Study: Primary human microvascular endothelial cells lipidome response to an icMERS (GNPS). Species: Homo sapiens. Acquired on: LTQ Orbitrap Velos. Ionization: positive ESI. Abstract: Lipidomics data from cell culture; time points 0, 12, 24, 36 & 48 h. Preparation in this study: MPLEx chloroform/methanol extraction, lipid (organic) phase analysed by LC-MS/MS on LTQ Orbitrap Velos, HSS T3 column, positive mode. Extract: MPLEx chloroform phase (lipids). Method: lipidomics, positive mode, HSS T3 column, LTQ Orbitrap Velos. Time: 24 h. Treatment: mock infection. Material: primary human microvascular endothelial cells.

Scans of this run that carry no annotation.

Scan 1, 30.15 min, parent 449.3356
431.424/100, 391.386/16, 413.384/15, 393.259/13, 389.448/11, 123.167/7, 432.331/6, 165.131/5, 421.386/5, 403.403/4

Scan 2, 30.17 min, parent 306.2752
288.286/100, 251.058/84, 289.216/49, 180.152/32, 250.093/31, 176.192/18, 179.186/17, 167.173/14, 166.137/14, 222.196/13, 138.155/13, 271.152/12, 279.272/10, 113.086/9

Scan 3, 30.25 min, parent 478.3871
461.373/100, 460.420/93, 459.369/16, 443.427/12, 419.156/11, 391.348/11, 423.360/10, 366.310/7, 365.322/7, 283.326/6, 422.262/6, 450.462/5, 420.394/5, 123.124/5

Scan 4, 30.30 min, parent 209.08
191.061/100, 149.068/100, 167.015/55

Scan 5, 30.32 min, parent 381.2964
363.345/100, 345.371/22, 325.356/20, 335.407/19, 123.105/15, 151.130/15, 137.127/11, 279.273/7, 109.114/6, 307.343/6, 125.027/6, 223.185/6, 339.406/6, 237.204/6

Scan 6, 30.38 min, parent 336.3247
336.325/100, 97.101/39, 95.085/21, 111.116/21, 319.299/19, 109.101/17, 123.117/15, 133.101/14, 301.288/13, 152.143/12, 138.127/12, 121.101/12, 124.112/11, 147.116/11

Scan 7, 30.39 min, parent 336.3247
319.278/100, 336.323/43, 301.274/42, 318.370/26, 192.231/6, 206.220/6, 180.200/6, 198.150/5, 111.090/5, 212.161/5, 226.112/5, 252.268/5, 266.315/5, 220.258/5

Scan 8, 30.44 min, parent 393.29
375.383/100, 376.287/77, 281.259/64, 149.043/44, 150.006/43, 151.087/38, 335.355/36, 280.202/36, 113.141/19, 279.191/13, 123.133/13, 114.141/11, 167.088/11, 169.061/9

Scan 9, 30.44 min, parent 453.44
453.441/100, 435.430/66, 436.414/21, 233.153/15, 191.142/13, 205.158/11, 109.101/9, 191.106/9, 95.085/8, 135.079/7, 123.117/7, 138.128/5, 435.330/5, 166.122/5

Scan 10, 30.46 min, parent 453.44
435.394/100, 436.377/21, 233.066/13, 397.245/10, 393.346/8, 327.170/7, 417.483/7, 407.400/4, 191.134/4, 205.237/4, 355.305/4

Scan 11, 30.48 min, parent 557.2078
539.971/100, 501.357/16, 183.221/13, 340.069/10, 538.653/9, 499.463/6, 500.385/6, 540.612/4

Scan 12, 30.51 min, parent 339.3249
95.085/100, 109.101/80, 97.101/53, 121.101/39, 123.116/37, 135.116/34, 111.116/28, 149.132/27, 107.085/20, 93.069/20, 137.132/20, 283.165/12, 151.148/11, 163.148/10

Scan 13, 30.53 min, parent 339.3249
321.323/100, 303.365/37, 283.287/12, 151.150/5, 211.182/4, 125.030/4

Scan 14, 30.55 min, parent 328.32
298.300/100, 310.306/81, 311.219/13, 283.331/5, 273.128/4

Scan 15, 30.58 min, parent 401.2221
401.223/100, 345.161/25, 383.330/4, 365.319/2, 289.098/2

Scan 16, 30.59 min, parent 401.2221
345.188/100, 383.316/40, 365.344/23, 355.332/5, 346.261/4

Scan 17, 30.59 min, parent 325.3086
307.298/100, 109.101/82, 97.101/81, 111.116/76, 123.117/65, 95.085/62, 137.132/51, 121.101/44, 163.148/42, 135.080/37, 289.288/34, 149.132/32, 177.163/24, 165.164/24

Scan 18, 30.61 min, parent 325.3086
307.318/100, 269.239/14, 255.235/14, 241.252/14, 213.226/14, 289.276/13, 227.254/13, 199.137/10, 185.131/7, 171.220/6, 293.348/4

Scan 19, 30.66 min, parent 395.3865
109.101/100, 123.117/74, 151.148/66, 111.116/62, 97.101/56, 137.132/52, 95.085/43, 125.132/28, 191.179/25, 149.132/24, 165.163/23, 127.111/16, 193.194/13, 395.389/12

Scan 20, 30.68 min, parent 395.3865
151.157/100, 377.380/96, 109.118/80, 359.409/67, 165.156/65, 123.109/61, 193.208/59, 137.119/46, 233.235/41, 125.142/41, 111.112/35, 179.178/33, 95.082/32, 191.163/31

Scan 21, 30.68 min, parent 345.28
345.278/100, 201.127/18, 289.098/5, 219.137/2, 149.059/1, 173.096/1, 243.174/1, 209.153/1, 165.163/1, 121.028/1, 177.090/1

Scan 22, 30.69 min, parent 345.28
201.147/100, 345.278/79, 289.106/29, 219.110/14, 327.252/13, 251.216/11, 243.262/10, 233.149/8, 149.105/6, 173.077/5, 217.086/4

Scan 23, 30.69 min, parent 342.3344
342.333/100, 314.341/35, 324.325/28, 95.085/5, 286.281/5, 312.325/5, 97.101/3, 109.101/3, 270.315/3, 296.331/3, 118.086/3, 282.315/2, 298.310/2, 111.116/2

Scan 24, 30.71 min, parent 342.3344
324.327/100, 314.351/60, 286.355/12, 325.219/9, 282.277/6, 296.368/6, 285.286/4

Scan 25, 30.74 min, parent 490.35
473.386/100, 434.326/52, 433.344/9, 455.420/4

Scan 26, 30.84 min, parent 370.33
352.420/100, 334.373/23, 324.379/8, 310.382/8, 353.307/7

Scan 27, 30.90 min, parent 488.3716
233.153/100, 251.164/90, 205.158/52, 209.153/24, 191.143/19, 149.096/17, 135.080/16, 345.205/16, 163.148/14, 195.138/12, 215.143/12, 177.091/11, 165.163/10, 181.086/8

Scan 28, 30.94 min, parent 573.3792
555.473/100, 287.332/19, 515.602/14, 554.749/14, 461.517/13, 556.505/10, 517.499/6, 499.445/4, 475.429/4, 527.482/4

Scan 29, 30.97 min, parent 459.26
403.201/100, 347.140/99, 291.077/40, 459.264/20, 197.036/8, 402.227/5

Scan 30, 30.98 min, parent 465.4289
447.419/100, 109.101/54, 123.117/37, 151.148/36, 137.132/22, 111.116/21, 95.085/21, 97.101/19, 163.148/16, 429.408/16, 111.080/13, 191.179/13, 139.111/11, 165.163/11

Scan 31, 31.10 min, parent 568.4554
368.352/100, 311.294/26, 123.117/20, 102.091/7, 394.367/6, 568.456/4

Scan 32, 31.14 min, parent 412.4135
394.418/100, 395.374/86, 356.324/44, 301.204/29, 357.380/12, 355.088/10, 367.416/8, 298.321/7, 384.470/6, 376.678/5, 123.138/4

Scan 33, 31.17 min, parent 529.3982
473.280/100, 417.218/99, 267.114/20, 211.052/10, 361.156/7

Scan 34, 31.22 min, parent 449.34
431.369/100, 391.329/17, 413.342/12, 393.352/11, 389.358/10, 123.052/9, 432.434/5, 403.454/5, 165.157/5

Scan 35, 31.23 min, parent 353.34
353.339/100, 109.101/31, 149.132/20, 123.117/19, 111.116/17, 97.101/16, 95.085/16, 151.148/13, 137.132/12, 191.179/9, 121.101/8, 335.330/7, 125.096/7, 135.116/7

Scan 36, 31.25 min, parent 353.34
335.323/100, 317.313/43, 191.198/27, 336.318/25, 123.077/17, 297.223/16, 149.152/14, 109.101/13, 125.104/10, 97.113/10, 95.105/9, 165.171/8, 111.141/8, 233.256/8

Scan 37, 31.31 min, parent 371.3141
260.176/100, 259.172/65, 129.029/41, 147.063/36, 242.168/29, 241.218/20, 130.020/17, 148.057/14, 354.375/10, 111.016/7

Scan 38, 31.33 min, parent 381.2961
363.329/100, 325.324/31, 345.409/27, 123.093/24, 109.091/10, 165.143/9, 151.159/9, 137.080/9, 295.259/8, 237.268/6, 193.233/6, 364.321/6, 279.219/5, 323.362/5

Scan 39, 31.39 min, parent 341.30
285.305/100, 267.287/54, 95.095/32, 323.251/31, 97.126/28, 109.105/23, 81.098/19, 111.137/18, 123.133/17, 137.173/13, 83.088/13, 249.215/12, 313.345/11, 296.356/10

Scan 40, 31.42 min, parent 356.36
338.342/100, 295.299/24, 296.330/14, 282.278/13, 314.342/13, 310.346/11, 326.341/11, 300.326/8, 310.309/5, 97.100/5, 300.166/4, 270.316/4

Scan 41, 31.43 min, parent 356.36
338.351/100, 339.337/11, 296.351/7, 300.331/6, 295.261/6, 314.348/4

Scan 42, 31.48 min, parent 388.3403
296.329/100, 370.309/82, 91.053/31, 148.846/24, 121.102/22, 105.943/22, 100.071/21

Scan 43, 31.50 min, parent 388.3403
371.256/100, 370.331/63, 332.289/43, 342.254/11, 234.215/8, 248.295/8, 353.302/7, 328.221/6, 344.385/6, 97.079/5, 233.092/5, 316.302/5, 331.385/5, 264.304/5

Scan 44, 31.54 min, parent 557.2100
540.235/100, 539.623/66, 501.427/26, 500.409/12, 340.056/12, 183.167/10, 538.467/10, 499.451/5, 549.239/4

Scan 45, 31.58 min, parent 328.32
298.329/100, 310.326/31, 311.211/11, 300.243/4

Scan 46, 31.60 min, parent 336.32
319.304/100, 301.271/31, 318.354/16, 198.252/5, 266.334/5, 280.205/4, 224.261/4, 252.282/4

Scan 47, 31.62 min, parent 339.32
321.348/100, 303.320/35, 283.284/11, 109.093/10, 95.110/9, 265.309/7, 111.118/7, 123.082/7, 149.156/6, 135.090/6, 322.333/5, 137.120/5, 309.340/4, 219.250/4

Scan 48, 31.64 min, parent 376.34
321.135/100, 359.235/56, 358.275/44, 265.222/10, 320.361/10, 151.126/10, 341.257/9, 293.154/8, 302.214/8, 157.108/4

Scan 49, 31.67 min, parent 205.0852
148.999/100, 135.152/18, 163.205/13, 145.071/4

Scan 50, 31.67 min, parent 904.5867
227.200/100, 255.231/87, 133.086/31, 184.072/30, 256.234/22, 283.261/14, 228.204/14, 286.988/9, 177.111/8, 527.753/6, 656.853/5, 167.020/5, 164.051/5, 394.429/5

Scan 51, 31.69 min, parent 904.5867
887.738/100, 255.153/45, 227.210/45, 874.444/33, 886.752/26, 283.289/22, 286.925/14, 817.533/10, 875.390/8, 644.972/8, 878.708/7, 848.600/7, 851.574/7, 256.251/7

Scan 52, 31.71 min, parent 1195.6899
551.054/100, 931.910/69, 1178.637/65, 872.044/43, 877.721/37, 935.821/37, 1159.662/32, 864.774/30, 1150.956/27, 1138.002/27, 1153.786/23, 565.552/23, 838.768/22, 916.575/22

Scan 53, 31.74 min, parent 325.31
325.306/100, 307.299/42, 95.085/16, 109.101/13, 97.101/12, 123.117/10, 135.117/9, 111.116/9, 289.288/8, 149.132/8, 121.101/7, 135.080/6, 163.148/4, 107.085/4

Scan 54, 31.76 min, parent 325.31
307.290/100, 289.321/33, 135.066/7, 293.272/7, 213.261/7, 283.320/6, 255.272/6, 308.352/6, 97.129/6, 137.183/5, 125.167/4, 149.144/4, 267.231/4, 199.188/4

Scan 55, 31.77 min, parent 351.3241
137.132/100, 351.323/99, 109.101/89, 123.117/85, 183.138/78, 95.085/64, 333.314/62, 151.148/50, 113.059/48, 97.101/46, 111.116/40, 179.179/34, 141.091/33, 165.163/32

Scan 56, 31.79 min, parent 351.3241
333.312/100, 315.294/15, 267.220/14, 207.208/12, 305.298/11, 253.293/9, 165.117/8, 239.174/8, 249.178/8, 221.253/8, 225.156/8, 123.132/7, 281.350/7, 183.194/7

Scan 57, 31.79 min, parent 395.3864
109.101/100, 123.117/79, 151.148/75, 111.116/71, 97.101/62, 137.132/52, 95.085/50, 191.179/28, 125.132/25, 149.132/25, 165.163/24, 127.111/21, 395.384/16, 193.194/14

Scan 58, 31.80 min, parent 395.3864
377.399/100, 151.149/65, 359.408/47, 109.094/43, 123.118/35, 165.192/33, 193.194/29, 137.149/28, 125.129/25, 111.131/23, 95.107/22, 233.216/22, 97.122/20, 179.194/19

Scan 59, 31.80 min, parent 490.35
378.190/100, 377.187/38, 434.252/33, 234.157/19, 252.167/15, 322.128/15, 253.170/10, 233.153/10, 235.160/9, 321.126/9, 206.162/8, 205.158/5, 251.161/5, 433.246/4

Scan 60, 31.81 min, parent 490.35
473.383/100, 434.322/35, 472.381/13, 433.487/8, 455.399/5
